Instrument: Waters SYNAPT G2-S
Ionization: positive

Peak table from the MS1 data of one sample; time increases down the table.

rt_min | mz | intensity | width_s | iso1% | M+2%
13.60 | 620.303 | 8.3e2 | 3 | - | -
13.61 | 254.665 | 7.7e2 | 2 | 43 | -
13.61 | 435.254 | 1.4e3 | 13 | - | -
13.64 | 434.261 | 7.6e2 | 1 | - | -
13.64 | 435.239 | 2.1e3 | 9 | - | -
13.64 | 136.022 | 1.1e3 | 8 | - | -
13.69 | 254.666 | 8.7e2 | 12 | - | -
13.69 | 534.287 | 7.5e2 | 4 | 36 | -
13.70 | 563.319 | 8.6e2 | 21 | - | -
13.73 | 418.238 | 2.9e3 | 48 | - | -
13.73 | 545.312 | 7.1e2 | 2 | - | -
13.73 | 260.666 | 8.1e2 | 14 | - | -
13.76 | 388.180 | 1.3e3 | 10 | - | -
13.77 | 435.249 | 1.4e3 | 5 | - | -
13.78 | 515.288 | 9.6e2 | 7 | - | -
13.78 | 550.317 | 9.5e2 | 11 | - | -
13.78 | 419.225 | 9.1e2 | 4 | - | -
13.78 | 419.240 | 7.6e2 | 9 | - | -
13.80 | 476.279 | 1.8e3 | 10 | - | -
13.80 | 476.249 | 1.1e3 | 12 | - | -
13.80 | 476.307 | 8.6e2 | 4 | - | -
13.81 | 434.262 | 8.3e2 | 7 | - | -
13.86 | 435.248 | 2.2e3 | 1 | - | -
13.87 | 520.324 | 8.9e2 | 15 | - | -
13.90 | 435.237 | 2.2e3 | 10 | - | -
13.92 | 310.193 | 9.4e2 | 11 | - | -
13.92 | 465.251 | 1.2e3 | 2 | 11 | -
13.92 | 520.330 | 2.3e3 | 7 | 28 | -
13.92 | 389.211 | 1.2e3 | 12 | 30 | -
13.92 | 310.190 | 9.3e2 | 11 | - | -
13.93 | 465.245 | 7.5e2 | 4 | - | -
13.93 | 435.244 | 3.2e3 | 3 | - | -
13.93 | 231.636 | 9.4e2 | 9 | - | -
13.94 | 515.290 | 1.2e3 | 19 | - | -
13.95 | 503.290 | 1.6e3 | 15 | - | -
13.96 | 465.250 | 8.8e2 | 7 | 22 | -
14.00 | 325.196 | 1.3e3 | 19 | - | -
14.00 | 254.666 | 8.9e2 | 20 | - | -
14.03 | 499.298 | 9.5e2 | 4 | - | -
14.06 | 419.221 | 1.3e3 | 31 | - | -
14.07 | 564.331 | 7.5e2 | 4 | - | -
14.10 | 564.327 | 9.4e2 | 4 | - | -
14.11 | 530.288 | 7.7e2 | 10 | - | -
14.11 | 371.201 | 9.3e2 | 29 | 27 | -
14.11 | 418.189 | 8.1e2 | 5 | - | -
14.11 | 463.248 | 1.3e4 | 69 | - | -
14.11 | 507.321 | 3.1e3 | 52 | - | -
14.11 | 560.300 | 1.2e3 | 16 | - | -
14.14 | 464.250 | 3.5e3 | 52 | - | -
14.15 | 465.244 | 9.1e2 | 1 | - | -
14.15 | 530.290 | 8.1e2 | 10 | - | -
14.15 | 548.301 | 9.0e2 | 13 | - | -
14.15 | 520.333 | 7.9e2 | 3 | - | -
14.15 | 465.251 | 1.1e3 | 13 | - | -
14.15 | 500.279 | 7.6e2 | 12 | - | -
14.16 | 382.290 | 1.2e3 | 25 | 23 | -
14.16 | 434.262 | 9.3e2 | 7 | - | -
14.16 | 69.034 | 8.0e2 | 2 | - | -
14.17 | 254.165 | 2.8e3 | 62 | - | -
14.17 | 435.253 | 1.8e3 | 6 | - | -
14.18 | 564.358 | 2.3e3 | 5 | 20 | -
14.24 | 237.635 | 7.8e2 | 9 | - | -
14.25 | 563.318 | 1.5e3 | 40 | - | -
14.26 | 508.324 | 9.6e2 | 34 | - | -
14.29 | 387.195 | 2.8e3 | 21 | - | -
14.29 | 388.179 | 2.5e3 | 25 | - | -
14.30 | 435.239 | 3.9e3 | 7 | - | -
14.30 | 382.288 | 1.5e3 | 2 | - | -
14.32 | 564.324 | 1.5e3 | 6 | - | -
14.32 | 432.253 | 4.3e4 | 21 | - | -
14.32 | 430.237 | 1.6e3 | 19 | 33 | -
14.33 | 562.316 | 4.7e3 | 51 | - | -
14.35 | 621.307 | 7.1e2 | 6 | - | -
14.36 | 433.238 | 6.3e4 | 32 | 24 | 8
14.36 | 451.247 | 7.6e2 | 1 | - | -
14.37 | 436.246 | 1.2e3 | 2 | - | -
14.37 | 435.251 | 2.2e3 | 3 | - | -
14.38 | 403.259 | 7.1e2 | 3 | - | -
14.41 | 608.386 | 1.4e3 | 7 | - | -
14.47 | 564.323 | 1.1e3 | 6 | - | -
14.48 | 475.248 | 4.0e3 | 54 | - | -
14.49 | 500.297 | 8.0e2 | 5 | - | -
14.49 | 181.973 | 1.8e3 | 5 | - | -
14.49 | 273.168 | 1.3e3 | 10 | 14 | -
14.49 | 396.249 | 8.7e2 | 2 | - | -
14.50 | 260.666 | 9.2e2 | 13 | - | -
14.50 | 296.696 | 7.6e2 | 6 | - | -
14.52 | 433.260 | 3.4e3 | 27 | - | -
14.52 | 476.249 | 1.4e3 | 20 | - | -
14.52 | 403.259 | 7.4e2 | 4 | - | -
14.52 | 298.109 | 7.3e2 | 19 | - | -
14.52 | 634.391 | 7.2e2 | 13 | - | -
14.53 | 310.692 | 7.5e2 | 6 | - | -
14.54 | 396.251 | 9.2e2 | 7 | 20 | -
14.54 | 536.299 | 7.0e2 | 9 | - | -
14.55 | 477.263 | 7.9e4 | 27 | 24 | 7
14.55 | 432.206 | 2.9e3 | 19 | 28 | -
14.55 | 435.238 | 3.3e3 | 6 | - | -
14.55 | 533.289 | 7.5e2 | 13 | - | -
14.55 | 480.267 | 1.0e3 | 14 | 29 | -
14.57 | 652.412 | 1.2e3 | 4 | - | -
14.61 | 508.323 | 1.9e3 | 3 | - | -
14.63 | 652.414 | 1.1e3 | 4 | - | -
14.64 | 425.214 | 8.2e2 | 13 | - | -
14.68 | 351.239 | 8.0e2 | 21 | - | -
14.72 | 489.263 | 3.9e3 | 26 | - | -
14.72 | 696.438 | 1.3e3 | 6 | 27 | -
14.78 | 490.268 | 1.3e3 | 8 | - | -
14.81 | 448.248 | 1.1e3 | 25 | - | -
14.81 | 275.049 | 8.6e2 | 15 | - | -
14.81 | 531.288 | 7.8e2 | 3 | - | -
14.82 | 371.201 | 1.8e3 | 13 | 32 | -
14.82 | 539.246 | 1.4e3 | 16 | 34 | -
14.82 | 509.322 | 7.2e2 | 7 | - | -
14.83 | 451.248 | 1.1e3 | 14 | 31 | -
14.84 | 507.322 | 8.1e3 | 23 | - | -
14.84 | 589.376 | 7.5e2 | 2 | 37 | -
14.86 | 530.289 | 1.2e3 | 28 | - | -
14.86 | 740.465 | 1.2e3 | 5 | 33 | -
14.86 | 254.165 | 5.8e3 | 24 | 32 | -
14.86 | 508.324 | 2.6e3 | 15 | 25 | -
14.86 | 499.295 | 2.5e3 | 45 | - | -
14.86 | 231.636 | 1.4e3 | 23 | - | -
14.86 | 434.235 | 1.0e3 | 5 | - | -
14.86 | 340.225 | 9.0e2 | 8 | - | -
14.86 | 296.694 | 8.2e2 | 28 | - | -
14.90 | 543.321 | 8.6e2 | 11 | - | -
14.96 | 546.307 | 1.1e3 | 16 | - | -
15.00 | 369.287 | 1.4e3 | 39 | 28 | -
15.00 | 485.280 | 4.8e3 | 29 | 41 | -
15.00 | 431.221 | 1.3e3 | 17 | - | -
15.00 | 521.322 | 9.9e2 | 11 | 18 | -
15.00 | 557.301 | 9.8e2 | 22 | - | -
15.00 | 434.258 | 9.8e2 | 11 | - | -
15.00 | 260.165 | 5.1e3 | 27 | - | -
15.00 | 620.303 | 4.6e3 | 32 | - | -
15.01 | 544.306 | 9.3e3 | 39 | 34 | -
15.01 | 622.302 | 8.8e2 | 5 | - | -
15.01 | 311.196 | 8.4e2 | 17 | - | -
15.03 | 479.275 | 1.1e3 | 4 | - | -
15.03 | 260.666 | 1.8e3 | 25 | 30 | -
15.05 | 621.304 | 2.1e3 | 24 | - | -
15.05 | 519.321 | 1.0e4 | 24 | 29 | -
15.05 | 237.635 | 1.7e3 | 13 | - | -
15.05 | 501.282 | 7.3e2 | 11 | - | -
15.05 | 500.298 | 7.2e2 | 27 | - | -
15.13 | 318.202 | 8.2e2 | 8 | - | -
15.18 | 434.240 | 1.3e3 | 22 | - | -
15.18 | 403.760 | 7.2e2 | 7 | - | -
15.18 | 665.314 | 2.1e3 | 36 | - | -
15.18 | 520.326 | 1.1e3 | 11 | 36 | -
15.18 | 623.303 | 1.0e3 | 9 | - | -
15.18 | 336.229 | 9.3e2 | 33 | - | -
15.18 | 537.266 | 7.1e2 | 11 | 38 | -
15.19 | 478.265 | 1.1e3 | 6 | - | -
15.20 | 473.287 | 1.4e3 | 13 | - | -
15.23 | 546.309 | 1.1e3 | 9 | - | -
15.27 | 623.304 | 7.2e2 | 10 | - | -
15.28 | 621.307 | 1.3e3 | 9 | - | -
15.28 | 666.316 | 9.6e2 | 36 | - | -
15.28 | 472.285 | 4.6e3 | 30 | - | -
15.28 | 310.692 | 1.2e3 | 23 | - | -
15.28 | 191.147 | 1.1e3 | 6 | - | -
15.38 | 621.302 | 1.2e3 | 7 | - | -
15.38 | 546.311 | 7.5e2 | 11 | 47 | -
15.39 | 294.669 | 7.1e2 | 17 | 56 | -
15.40 | 292.203 | 1.1e3 | 34 | - | -
15.41 | 310.190 | 2.9e3 | 38 | 21 | -
15.43 | 354.239 | 1.4e3 | 6 | - | -
15.45 | 545.311 | 9.3e2 | 4 | - | -
15.46 | 545.296 | 7.2e2 | 3 | 55 | -
15.46 | 621.309 | 8.7e2 | 7 | - | -
15.48 | 434.241 | 1.2e3 | 15 | - | -
15.49 | 296.193 | 5.1e3 | 27 | 38 | -
15.50 | 591.378 | 2.9e3 | 26 | - | -
15.50 | 413.313 | 1.8e3 | 17 | - | -
15.50 | 506.272 | 1.7e3 | 21 | - | -
15.50 | 273.664 | 9.2e2 | 6 | - | -
15.50 | 552.281 | 9.0e2 | 6 | - | -
15.50 | 408.257 | 8.8e2 | 17 | 31 | -
15.50 | 479.275 | 8.9e2 | 3 | 24 | -
15.51 | 619.374 | 1.9e3 | 31 | 45 | -
15.51 | 566.335 | 1.3e3 | 26 | - | -
15.51 | 592.381 | 1.1e3 | 27 | - | -
15.59 | 403.258 | 1.1e3 | 10 | - | -
15.60 | 589.381 | 1.8e3 | 16 | - | -
15.60 | 246.068 | 1.5e3 | 21 | - | -
15.60 | 304.070 | 8.2e2 | 5 | - | -
15.60 | 317.199 | 9.9e3 | 64 | - | -
15.60 | 634.392 | 3.6e3 | 43 | - | -
15.60 | 507.275 | 7.5e2 | 10 | - | -
15.62 | 316.706 | 8.2e2 | 3 | - | -
15.63 | 295.195 | 1.4e3 | 22 | - | -
15.63 | 434.260 | 8.4e2 | 15 | - | -
15.64 | 518.308 | 1.2e3 | 9 | - | -
15.64 | 611.347 | 8.8e2 | 14 | 49 | -
15.64 | 549.333 | 7.6e2 | 8 | - | -
15.64 | 250.216 | 7.3e2 | 4 | 20 | -
15.65 | 588.379 | 5.1e3 | 50 | - | -
15.65 | 294.693 | 3.1e3 | 32 | 8 | -
15.65 | 551.282 | 2.6e3 | 29 | - | -
15.65 | 434.254 | 2.2e3 | 17 | - | -
15.65 | 465.263 | 1.6e3 | 33 | - | -
15.66 | 317.700 | 3.6e3 | 53 | 41 | -
15.67 | 532.307 | 7.1e2 | 15 | 25 | -
15.67 | 369.286 | 3.9e3 | 30 | 22 | 6
15.67 | 407.258 | 2.7e3 | 39 | - | -
15.67 | 222.031 | 1.7e3 | 34 | - | -
15.67 | 492.311 | 1.1e3 | 28 | - | -
15.67 | 413.313 | 8.6e2 | 9 | - | -
15.67 | 432.253 | 2.7e4 | 40 | 25 | -
15.67 | 635.392 | 9.8e2 | 13 | - | -
15.67 | 552.286 | 9.2e2 | 21 | - | -
15.72 | 383.293 | 1.4e3 | 9 | - | -
15.72 | 367.271 | 7.3e2 | 6 | - | -
15.73 | 191.147 | 2.3e3 | 10 | - | -
15.82 | 507.256 | 2.5e3 | 17 | 35 | -
15.84 | 69.034 | 8.0e2 | 21 | - | -
15.85 | 552.318 | 1.3e3 | 27 | 20 | -
15.85 | 550.316 | 1.4e4 | 36 | - | -
15.85 | 263.077 | 2.6e3 | 40 | - | -
15.85 | 339.229 | 9.5e2 | 33 | - | -
15.89 | 633.389 | 1.1e4 | 44 | - | -
15.89 | 551.319 | 4.3e3 | 32 | - | -
15.91 | 296.196 | 1.1e3 | 3 | - | -
15.94 | 221.030 | 1.1e4 | 58 | - | -
15.94 | 245.067 | 7.5e3 | 51 | - | -
15.94 | 517.306 | 2.7e3 | 39 | - | -
15.94 | 223.028 | 1.1e3 | 6 | - | -
15.94 | 226.192 | 7.3e2 | 6 | - | -
15.94 | 635.391 | 1.2e3 | 10 | - | -
15.95 | 569.336 | 1.3e3 | 25 | - | -
15.95 | 350.719 | 1.2e3 | 19 | 73 | -
15.95 | 388.718 | 1.1e3 | 21 | - | -
15.95 | 367.272 | 7.2e2 | 6 | - | -
15.95 | 246.068 | 1.5e3 | 27 | 11 | -
15.96 | 303.070 | 4.0e3 | 45 | - | -
15.96 | 318.200 | 9.6e2 | 4 | 23 | -
15.96 | 291.172 | 8.5e2 | 20 | 23 | -
16.06 | 519.319 | 8.9e2 | 14 | - | -
16.06 | 434.245 | 1.2e3 | 2 | - | -
16.06 | 478.261 | 7.9e2 | 6 | - | -
16.08 | 481.329 | 7.4e2 | 3 | - | -
16.09 | 225.016 | 1.7e3 | 4 | - | -
16.10 | 183.005 | 1.9e3 | 5 | 14 | -
16.10 | 165.979 | 9.7e2 | 4 | - | -
16.10 | 474.303 | 7.2e2 | 4 | - | -
16.12 | 566.335 | 1.2e3 | 6 | - | -
16.14 | 388.722 | 7.1e2 | 5 | - | -
16.14 | 635.393 | 1.1e3 | 17 | 17 | -
16.14 | 318.200 | 8.9e2 | 12 | - | -
16.15 | 350.721 | 8.8e2 | 6 | 27 | -
16.16 | 381.287 | 6.4e4 | 40 | 18 | 3
16.16 | 564.332 | 9.0e3 | 40 | 33 | -
16.17 | 191.147 | 2.6e3 | 38 | - | -
16.17 | 168.618 | 1.7e3 | 34 | - | -
16.17 | 479.278 | 1.3e3 | 13 | - | -
16.17 | 427.329 | 9.8e2 | 8 | - | -
16.17 | 336.229 | 2.7e3 | 38 | 21 | -
16.17 | 532.305 | 9.0e2 | 5 | - | -
16.19 | 388.718 | 1.1e3 | 11 | 23 | -
16.28 | 318.201 | 7.3e2 | 1 | - | -
16.28 | 550.333 | 8.2e2 | 7 | - | -
16.32 | 532.324 | 8.0e2 | 5 | - | -
16.32 | 519.320 | 1.0e3 | 4 | - | -
16.33 | 500.298 | 7.0e2 | 8 | - | -
16.34 | 532.310 | 9.6e2 | 3 | - | -
16.34 | 264.232 | 7.3e2 | 4 | 29 | -
16.34 | 433.257 | 1.0e3 | 5 | - | -
16.34 | 434.240 | 1.0e3 | 17 | - | -
16.35 | 191.649 | 7.3e2 | 6 | - | -
16.36 | 295.195 | 9.4e2 | 7 | 34 | -
16.39 | 394.307 | 9.6e2 | 4 | - | -
16.39 | 367.271 | 7.1e2 | 6 | - | -
16.41 | 313.126 | 1.7e3 | 6 | 24 | -
16.41 | 351.211 | 7.6e2 | 2 | - | -
16.43 | 328.708 | 8.2e2 | 6 | - | -
16.43 | 501.285 | 7.3e2 | 6 | - | -
16.49 | 532.308 | 1.4e3 | 9 | - | -
16.49 | 249.026 | 7.0e2 | 4 | - | -
16.51 | 478.270 | 8.5e2 | 6 | - | -
16.52 | 317.202 | 9.0e2 | 2 | - | -
16.52 | 273.255 | 7.2e2 | 6 | - | -
16.52 | 295.222 | 8.9e2 | 14 | - | -
16.53 | 501.283 | 8.4e2 | 5 | - | -
16.57 | 531.322 | 2.0e3 | 29 | 34 | -
16.58 | 481.339 | 7.5e2 | 2 | - | -
16.61 | 434.248 | 9.1e2 | 4 | - | -
16.61 | 593.291 | 9.9e2 | 5 | - | -
16.61 | 532.326 | 7.8e2 | 11 | - | -
16.63 | 273.062 | 1.3e3 | 20 | - | -
16.64 | 499.296 | 2.4e3 | 12 | - | -
16.64 | 495.355 | 1.0e3 | 5 | - | -
16.64 | 388.253 | 1.6e3 | 15 | - | -
16.66 | 564.341 | 9.3e2 | 5 | - | -
16.66 | 501.283 | 9.7e2 | 12 | - | -
16.71 | 544.306 | 7.9e2 | 3 | - | -
16.71 | 500.280 | 2.3e3 | 25 | - | -
16.71 | 252.197 | 8.3e2 | 5 | - | -
16.71 | 210.186 | 1.7e3 | 5 | 17 | -
16.72 | 269.223 | 1.2e3 | 3 | - | -
16.77 | 388.256 | 1.1e3 | 3 | - | -
16.77 | 451.347 | 9.1e2 | 24 | - | -
16.77 | 564.352 | 8.2e2 | 2 | - | -
16.81 | 223.064 | 7.4e2 | 1 | - | -
16.81 | 546.319 | 8.1e2 | 5 | 39 | -
16.82 | 481.321 | 7.6e2 | 1 | 49 | -
16.82 | 473.825 | 7.3e2 | 2 | - | -
16.83 | 240.208 | 9.8e2 | 5 | - | -
16.84 | 167.155 | 8.7e2 | 4 | - | -
16.87 | 506.272 | 9.0e2 | 9 | 36 | -
16.87 | 351.196 | 1.1e3 | 37 | - | -
16.88 | 450.819 | 7.7e2 | 3 | - | -
16.88 | 532.324 | 7.2e2 | 5 | - | -
16.90 | 167.995 | 1.5e3 | 4 | 11 | -
16.90 | 500.298 | 9.1e2 | 8 | - | -
16.99 | 451.348 | 9.9e2 | 17 | - | -
17.00 | 332.228 | 2.6e3 | 66 | - | -
17.00 | 433.256 | 9.8e2 | 2 | - | -
17.02 | 545.336 | 1.2e3 | 2 | 42 | -
17.03 | 295.222 | 1.2e3 | 28 | 15 | -
17.03 | 450.344 | 2.9e3 | 80 | - | -
17.03 | 550.320 | 9.1e2 | 4 | - | -
17.03 | 663.448 | 7.6e2 | 9 | 52 | -
17.05 | 473.326 | 1.6e3 | 3 | - | -
17.05 | 140.003 | 1.3e3 | 38 | - | -
17.05 | 395.262 | 4.9e3 | 128 | - | -
17.05 | 351.196 | 1.2e3 | 35 | - | -
17.05 | 463.248 | 9.8e2 | 41 | - | -
17.06 | 374.758 | 1.2e3 | 13 | - | -
17.06 | 489.412 | 7.4e2 | 1 | - | -
17.07 | 212.202 | 8.9e2 | 3 | - | -
17.08 | 209.012 | 7.0e2 | 4 | - | -
17.08 | 545.339 | 1.1e3 | 3 | 43 | -
17.09 | 395.763 | 2.6e3 | 77 | 41 | -
17.09 | 388.755 | 7.5e2 | 15 | - | -
17.15 | 379.271 | 9.8e2 | 36 | - | -
17.18 | 182.191 | 2.9e3 | 8 | 15 | -
17.18 | 266.225 | 9.2e2 | 3 | - | -
17.20 | 294.218 | 6.1e3 | 49 | - | -
17.24 | 679.327 | 7.6e2 | 5 | 37 | -
17.24 | 388.755 | 9.3e2 | 8 | - | -
17.25 | 473.826 | 9.8e2 | 18 | 26 | -
17.26 | 199.181 | 2.4e3 | 6 | 9 | -
17.27 | 396.260 | 8.0e2 | 3 | - | -
17.28 | 478.266 | 1.1e3 | 17 | - | -
17.28 | 140.003 | 1.1e3 | 7 | - | -
17.28 | 564.336 | 9.9e2 | 4 | - | -
17.28 | 551.331 | 8.0e2 | 2 | 43 | -
17.31 | 451.319 | 7.3e2 | 2 | - | -
17.33 | 280.239 | 1.7e3 | 4 | - | -
17.35 | 428.783 | 7.0e2 | 4 | 45 | -
17.39 | 256.965 | 2.0e3 | 63 | - | -
17.41 | 183.006 | 1.4e3 | 5 | - | -
17.43 | 165.978 | 7.4e2 | 5 | - | -
17.43 | 473.823 | 7.2e2 | 7 | - | -
17.43 | 452.318 | 7.0e2 | 4 | - | -
17.43 | 549.332 | 5.4e3 | 116 | - | -
17.43 | 388.254 | 1.9e3 | 53 | - | -
17.44 | 140.003 | 1.4e3 | 56 | - | -
17.46 | 374.757 | 1.2e3 | 20 | - | -
17.49 | 564.353 | 9.4e2 | 5 | 38 | -
17.50 | 98.976 | 4.6e3 | 115 | - | -
17.50 | 158.013 | 7.5e2 | 7 | - | -
17.52 | 519.322 | 7.0e2 | 4 | 37 | -
17.55 | 481.322 | 7.0e2 | 6 | 64 | -
17.56 | 434.240 | 1.1e3 | 6 | - | -
17.56 | 319.086 | 1.5e3 | 47 | 18 | -
17.57 | 433.257 | 8.1e2 | 3 | - | -
17.58 | 374.257 | 2.5e3 | 72 | - | -
17.60 | 399.163 | 9.0e2 | 5 | - | -
17.60 | 633.389 | 8.2e2 | 9 | - | -
17.61 | 388.756 | 8.4e2 | 11 | - | -
17.61 | 434.240 | 1.0e3 | 7 | - | -
17.63 | 507.320 | 7.3e2 | 13 | - | -
17.68 | 466.317 | 9.2e2 | 10 | 59 | -
17.68 | 451.320 | 8.3e2 | 7 | - | -
17.71 | 415.267 | 1.1e3 | 7 | 30 | -
17.72 | 473.323 | 2.2e3 | 46 | - | -
17.75 | 309.254 | 1.0e3 | 5 | - | -
17.75 | 209.012 | 7.3e2 | 16 | - | -
17.76 | 124.025 | 7.8e2 | 12 | - | -
17.77 | 396.264 | 9.0e2 | 13 | - | -
17.78 | 452.320 | 7.7e2 | 1 | - | -
17.78 | 474.323 | 7.2e2 | 9 | - | -
17.80 | 765.363 | 7.3e2 | 3 | 43 | -
17.81 | 317.198 | 7.8e2 | 3 | - | -
17.81 | 329.250 | 7.3e2 | 1 | - | -
17.81 | 277.039 | 1.8e3 | 44 | - | -
17.82 | 158.997 | 1.0e3 | 27 | - | -
17.82 | 434.241 | 8.1e2 | 2 | - | -
17.83 | 563.347 | 3.0e3 | 120 | - | -
17.83 | 377.089 | 1.4e3 | 10 | - | -
17.85 | 550.333 | 1.9e3 | 16 | - | -
17.85 | 396.259 | 7.5e2 | 3 | 37 | -
17.87 | 519.320 | 7.3e2 | 19 | - | -
17.90 | 396.264 | 1.2e3 | 5 | - | -
17.94 | 358.296 | 1.7e3 | 12 | 29 | -
17.95 | 463.248 | 9.1e2 | 31 | - | -
17.97 | 478.265 | 9.4e2 | 7 | 30 | -
